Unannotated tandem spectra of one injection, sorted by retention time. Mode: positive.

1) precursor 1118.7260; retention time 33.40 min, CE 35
492.083: 5537 / 968.961: 4595 / 974.573: 9292 / 1005.819: 3164 /
1089.808: 10000

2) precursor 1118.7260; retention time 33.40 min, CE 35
606.226: 3018 / 665.228: 2249 / 810.402: 10000 / 844.519: 3953 /
889.128: 7900 / 891.465: 5176 / 1006.675: 2140 / 1061.862: 3186 /
1089.117: 7134 / 1100.716: 3289

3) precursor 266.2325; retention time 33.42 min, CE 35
138.086: 538 / 166.023: 1055 / 167.132: 698 / 174.008: 387 /
202.022: 5063 / 222.996: 346 / 224.972: 501 / 237.957: 10000 /
248.212: 576 / 249.146: 2664

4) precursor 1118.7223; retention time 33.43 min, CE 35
486.269: 2183 / 633.536: 1276 / 681.158: 3828 / 794.656: 1797 /
1060.279: 2404 / 1100.330: 10000

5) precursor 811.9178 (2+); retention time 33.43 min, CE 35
666.898: 1039 / 680.199: 2773 / 680.996: 4587 / 723.153: 1317 /
736.788: 5786 / 737.517: 10000 / 788.961: 2489 / 794.095: 992 /
1165.552: 1082 / 1166.504: 1633

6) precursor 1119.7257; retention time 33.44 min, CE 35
625.588: 2294 / 672.446: 1527 / 674.287: 7651 / 787.862: 10000 /
810.347: 1699 / 957.104: 2712 / 1035.070: 1923 / 1061.732: 2021 /
1063.114: 2808

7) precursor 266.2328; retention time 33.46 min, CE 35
166.014: 1554 / 167.065: 551 / 173.924: 668 / 195.074: 510 /
201.934: 6304 / 225.007: 290 / 238.032: 10000 / 248.284: 645 /
249.120: 3313 / 251.143: 339

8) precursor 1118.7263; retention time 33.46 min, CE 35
398.383: 2239 / 743.328: 5713 / 761.653: 1648 / 843.568: 2810 /
907.467: 3801 / 941.302: 6963 / 1020.484: 6055 / 1071.010: 4487 /
1090.033: 10000 / 1100.424: 4907

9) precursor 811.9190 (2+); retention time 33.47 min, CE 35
680.173: 2720 / 680.929: 6860 / 723.635: 1438 / 736.795: 5605 /
737.412: 10000 / 738.038: 2715 / 789.008: 3123 / 794.436: 1333 /
1165.508: 1752 / 1166.485: 1854

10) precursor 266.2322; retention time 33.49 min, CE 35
166.099: 1736 / 167.172: 703 / 174.105: 1185 / 175.140: 493 /
195.084: 536 / 202.067: 6343 / 225.091: 633 / 237.982: 10000 /
249.168: 6670 / 257.833: 1417

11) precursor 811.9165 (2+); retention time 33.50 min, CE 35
666.215: 1107 / 680.187: 2686 / 680.906: 4531 / 723.310: 1148 /
736.829: 4622 / 737.487: 10000 / 788.758: 2002 / 794.550: 1210 /
1165.563: 1283 / 1166.500: 1786

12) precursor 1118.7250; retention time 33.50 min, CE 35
666.297: 2117 / 835.172: 10000 / 862.062: 3579 / 1054.458: 6021 /
1058.401: 1088 / 1082.504: 2783 / 1100.208: 3625

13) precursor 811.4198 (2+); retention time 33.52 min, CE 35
666.169: 1060 / 679.877: 891 / 680.529: 4565 / 723.165: 744 /
736.326: 834 / 736.992: 10000 / 788.287: 1267 / 789.042: 867 /
793.634: 723 / 1165.543: 1699

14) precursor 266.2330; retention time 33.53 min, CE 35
138.093: 215 / 166.045: 1169 / 167.018: 428 / 174.081: 881 /
201.996: 5479 / 223.023: 405 / 225.122: 284 / 237.998: 10000 /
238.965: 275 / 249.199: 4260

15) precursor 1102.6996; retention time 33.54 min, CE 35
485.233: 934 / 486.292: 2749 / 607.282: 877 / 647.235: 1556 /
648.260: 1841 / 665.279: 6870 / 666.314: 10000 / 892.609: 764 /
1044.435: 2803 / 1084.665: 3701

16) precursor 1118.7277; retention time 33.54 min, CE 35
372.108: 3149 / 748.050: 10000 / 791.599: 3962 / 809.148: 3809 /
848.993: 7690 / 890.376: 5933 / 904.353: 6631 / 969.302: 4690 /
986.282: 2678 / 1100.609: 7007

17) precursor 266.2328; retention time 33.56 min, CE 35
138.092: 215 / 166.047: 1021 / 167.084: 402 / 173.949: 641 /
202.083: 5830 / 203.046: 264 / 223.082: 512 / 237.908: 10000 /
238.946: 253 / 249.231: 1268

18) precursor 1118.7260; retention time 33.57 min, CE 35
681.413: 1577 / 705.620: 3752 / 706.627: 1741 / 883.222: 3652 /
921.630: 3652 / 987.578: 3440 / 1010.680: 10000 / 1067.312: 5669

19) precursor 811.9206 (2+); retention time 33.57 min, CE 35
666.961: 1715 / 680.205: 2476 / 680.968: 5513 / 723.424: 1207 /
736.711: 3293 / 737.337: 10000 / 737.960: 2837 / 788.825: 2223 /
1165.457: 1227 / 1166.484: 1910

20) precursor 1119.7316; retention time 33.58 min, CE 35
323.168: 3984 / 682.693: 3147 / 795.225: 10000 / 873.188: 1237 /
910.235: 1544 / 1006.232: 3140 / 1065.484: 4924 / 1087.975: 6128 /
1101.832: 2314

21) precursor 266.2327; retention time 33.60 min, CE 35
138.137: 231 / 166.065: 651 / 167.052: 773 / 174.054: 357 /
202.088: 4487 / 202.943: 225 / 225.194: 428 / 238.028: 10000 /
249.122: 9341 / 257.896: 247

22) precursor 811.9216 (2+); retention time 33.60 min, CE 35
667.011: 1418 / 680.012: 1461 / 680.754: 4568 / 681.404: 1230 /
723.133: 1736 / 736.654: 3772 / 737.455: 10000 / 788.977: 2258 /
794.087: 1370 / 1166.520: 1490

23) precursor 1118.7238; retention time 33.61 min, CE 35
597.657: 6343 / 624.684: 1942 / 666.742: 860 / 1040.626: 2295 /
1100.313: 10000

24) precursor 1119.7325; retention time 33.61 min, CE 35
412.048: 2117 / 706.535: 3115 / 767.926: 2084 / 777.450: 955 /
794.942: 1987 / 893.406: 982 / 957.301: 10000 / 1061.847: 2239 /
1088.511: 2415 / 1099.487: 4014

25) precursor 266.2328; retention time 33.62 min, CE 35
137.994: 213 / 166.065: 622 / 167.168: 437 / 174.000: 581 /
201.966: 4094 / 203.045: 279 / 222.907: 281 / 237.977: 7539 /
248.994: 10000 / 257.799: 565

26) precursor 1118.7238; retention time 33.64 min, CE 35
564.655: 5591 / 635.410: 10000 / 987.653: 4299 / 988.511: 9160 /
1005.444: 5327 / 1059.510: 8208 / 1063.614: 4207 / 1071.546: 3301 /
1073.155: 5220 / 1082.680: 4211

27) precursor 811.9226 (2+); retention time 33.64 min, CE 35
666.940: 1802 / 680.370: 3748 / 681.034: 4709 / 723.301: 1786 /
736.873: 6724 / 737.547: 10000 / 788.975: 2722 / 794.656: 1055 /
1165.509: 1713 / 1166.548: 2252

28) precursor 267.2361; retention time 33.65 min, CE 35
167.992: 801 / 202.062: 1187 / 202.972: 800 / 203.985: 2231 /
231.179: 1726 / 238.993: 3569 / 239.949: 5640 / 249.247: 8101 /
250.199: 10000 / 258.228: 2520

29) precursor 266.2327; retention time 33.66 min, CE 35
138.097: 329 / 166.032: 1174 / 167.160: 945 / 174.133: 493 /
195.069: 193 / 202.018: 4912 / 221.013: 193 / 238.003: 8916 /
239.033: 285 / 249.120: 10000

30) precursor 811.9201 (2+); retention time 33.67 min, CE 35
666.963: 1520 / 680.621: 6431 / 681.511: 1699 / 736.653: 4016 /
737.335: 10000 / 737.992: 2900 / 788.980: 2720 / 794.110: 1362 /
1165.541: 1310 / 1166.501: 1848

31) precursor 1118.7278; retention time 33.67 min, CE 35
391.355: 10000 / 489.955: 2966 / 509.230: 1851 / 665.340: 1426 /
1098.420: 2271

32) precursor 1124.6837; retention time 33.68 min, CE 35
994.553: 542 / 995.582: 673 / 1037.605: 259 / 1038.651: 333 /
1065.629: 5967 / 1066.614: 10000 / 1067.582: 275 / 1096.632: 301 /
1105.621: 1311 / 1106.607: 2366

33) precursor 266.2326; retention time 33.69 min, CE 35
166.082: 1121 / 167.135: 608 / 174.055: 799 / 202.016: 4578 /
202.956: 309 / 222.223: 497 / 223.158: 476 / 237.989: 8843 /
239.095: 511 / 249.027: 10000

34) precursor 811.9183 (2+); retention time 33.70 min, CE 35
667.092: 1047 / 680.168: 2412 / 680.953: 4736 / 723.647: 1348 /
736.791: 5015 / 737.503: 10000 / 788.918: 2737 / 794.011: 969 /
1165.516: 1392 / 1166.567: 1439

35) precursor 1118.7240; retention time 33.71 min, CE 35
418.765: 1202 / 681.116: 4131 / 682.402: 5664 / 764.304: 4023 /
865.249: 10000 / 956.872: 2534 / 1096.682: 2910 / 1100.406: 790

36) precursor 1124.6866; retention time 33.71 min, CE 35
949.689: 182 / 994.545: 331 / 995.638: 790 / 1038.575: 321 /
1065.562: 4285 / 1066.568: 10000 / 1067.575: 304 / 1096.662: 422 /
1105.861: 1272 / 1106.683: 2139

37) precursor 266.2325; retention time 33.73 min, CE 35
166.056: 767 / 167.079: 427 / 174.037: 477 / 202.038: 3960 /
222.142: 214 / 223.064: 176 / 224.809: 136 / 235.217: 178 /
238.069: 6772 / 249.081: 10000

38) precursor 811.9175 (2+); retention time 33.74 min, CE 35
666.607: 1710 / 680.135: 2303 / 680.935: 5220 / 723.556: 1356 /
736.844: 6377 / 737.544: 10000 / 788.982: 3171 / 794.130: 1416 /
1165.660: 1332 / 1166.475: 1469

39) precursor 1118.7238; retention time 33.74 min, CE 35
486.514: 10000 / 682.482: 4165 / 761.359: 2659 / 998.807: 4917 /
1082.784: 4873 / 1086.927: 8838

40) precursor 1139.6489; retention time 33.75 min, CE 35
914.558: 115 / 1010.490: 568 / 1053.596: 327 / 1081.575: 10000 /
1082.575: 319 / 1111.591: 262 / 1121.567: 3662 / 1122.542: 163

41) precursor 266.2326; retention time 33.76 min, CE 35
166.065: 1281 / 167.103: 758 / 174.105: 834 / 195.004: 304 /
202.058: 6890 / 203.030: 357 / 223.021: 371 / 237.952: 9868 /
239.014: 253 / 249.100: 10000

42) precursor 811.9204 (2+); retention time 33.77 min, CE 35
666.999: 1658 / 680.185: 2915 / 680.934: 4502 / 723.512: 1528 /
736.661: 3760 / 737.420: 10000 / 789.041: 2766 / 794.559: 1071 /
1165.526: 1110 / 1166.485: 2103

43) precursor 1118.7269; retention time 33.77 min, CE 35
544.500: 4502 / 651.294: 912 / 698.326: 4417 / 706.017: 5879 /
805.793: 991 / 928.895: 2739 / 1018.474: 10000 / 1075.634: 5166 /
1101.472: 4700

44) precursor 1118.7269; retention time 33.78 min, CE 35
682.280: 4568 / 802.393: 2299 / 836.530: 3191 / 1002.736: 5542 /
1100.671: 10000 / 1101.618: 3113

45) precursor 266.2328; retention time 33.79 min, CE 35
166.050: 945 / 167.016: 539 / 174.035: 494 / 202.053: 4778 /
221.046: 253 / 222.939: 327 / 237.993: 10000 / 249.057: 6191 /
250.968: 250 / 257.260: 663

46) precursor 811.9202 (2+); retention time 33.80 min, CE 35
666.228: 907 / 666.967: 1080 / 680.191: 1971 / 680.970: 3672 /
723.211: 1221 / 736.642: 3164 / 737.491: 10000 / 789.002: 2303 /
1165.505: 906 / 1166.451: 1470

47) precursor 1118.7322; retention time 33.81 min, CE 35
509.313: 3057 / 846.059: 1392 / 870.341: 3896 / 1025.412: 7915 /
1034.433: 2396 / 1100.492: 10000

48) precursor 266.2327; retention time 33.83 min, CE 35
138.170: 291 / 149.125: 201 / 166.039: 763 / 167.091: 908 /
174.003: 360 / 202.013: 4600 / 223.163: 177 / 237.935: 10000 /
249.184: 5181 / 258.116: 469

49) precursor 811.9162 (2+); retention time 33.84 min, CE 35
666.928: 1272 / 679.976: 1084 / 680.711: 4023 / 723.159: 1523 /
737.156: 10000 / 737.945: 2306 / 788.837: 1454 / 794.143: 1048 /
1165.542: 1252 / 1166.500: 1487

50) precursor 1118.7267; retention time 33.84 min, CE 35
423.365: 10000 / 966.160: 3008 / 1075.693: 8584 / 1100.292: 2262

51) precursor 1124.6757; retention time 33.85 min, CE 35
864.466: 161 / 899.523: 166 / 994.654: 253 / 995.661: 674 /
1038.641: 286 / 1065.754: 2354 / 1066.567: 10000 / 1067.621: 247 /
1096.576: 378 / 1106.548: 2883

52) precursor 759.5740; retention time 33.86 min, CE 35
281.224: 1365 / 478.308: 4556 / 479.279: 1300 / 496.229: 7705 /
497.231: 1974 / 502.388: 10000 / 503.187: 1355 / 519.831: 1417 /
729.388: 1080 / 734.444: 1356

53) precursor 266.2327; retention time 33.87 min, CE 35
138.125: 278 / 166.088: 1464 / 167.044: 776 / 174.050: 853 /
202.074: 3765 / 222.051: 286 / 223.026: 242 / 237.955: 8452 /
249.121: 10000 / 258.325: 297

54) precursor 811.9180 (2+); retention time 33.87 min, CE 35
666.745: 908 / 680.575: 5503 / 681.443: 927 / 723.438: 1359 /
736.801: 5654 / 737.548: 10000 / 788.799: 2023 / 1165.495: 1361 /
1166.546: 1697 / 1223.541: 873

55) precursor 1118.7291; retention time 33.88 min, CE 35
776.477: 694 / 795.427: 3047 / 849.429: 10000 / 890.886: 2551 /
1057.968: 2852

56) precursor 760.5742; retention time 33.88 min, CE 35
241.083: 1459 / 479.979: 983 / 511.789: 1682 / 548.798: 2306 /
575.373: 10000 / 577.986: 1699 / 588.512: 1293 / 601.161: 1175 /
605.515: 1331 / 700.383: 1033

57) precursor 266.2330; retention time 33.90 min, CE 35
138.178: 194 / 166.080: 573 / 167.118: 504 / 174.006: 385 /
175.034: 227 / 194.916: 201 / 201.970: 3572 / 223.052: 330 /
238.012: 10000 / 249.107: 4954

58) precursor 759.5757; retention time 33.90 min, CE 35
282.241: 4497 / 478.488: 10000 / 496.229: 6357 / 502.460: 8892 /
503.592: 7007 / 573.396: 3889 / 576.532: 4272 / 587.575: 5225 /
676.853: 5854 / 698.298: 3081

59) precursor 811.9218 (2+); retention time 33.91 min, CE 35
666.812: 1050 / 680.203: 2532 / 680.948: 5210 / 723.345: 1995 /
736.921: 6318 / 737.576: 10000 / 789.038: 3149 / 794.209: 1632 /
1165.513: 1472 / 1166.523: 1641

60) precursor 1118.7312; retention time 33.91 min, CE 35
367.285: 2462 / 485.203: 2803 / 664.217: 2161 / 908.476: 2952 /
909.560: 2834 / 930.691: 3738 / 956.863: 6055 / 971.569: 2974 /
1100.556: 10000

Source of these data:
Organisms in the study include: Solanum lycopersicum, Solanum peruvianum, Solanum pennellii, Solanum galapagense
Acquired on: LTQ-FT (Thermo Fisher Scientific)
This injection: cultivar: LA3858; tissue: fruit; organism: Solanum peruvianum
Dataset: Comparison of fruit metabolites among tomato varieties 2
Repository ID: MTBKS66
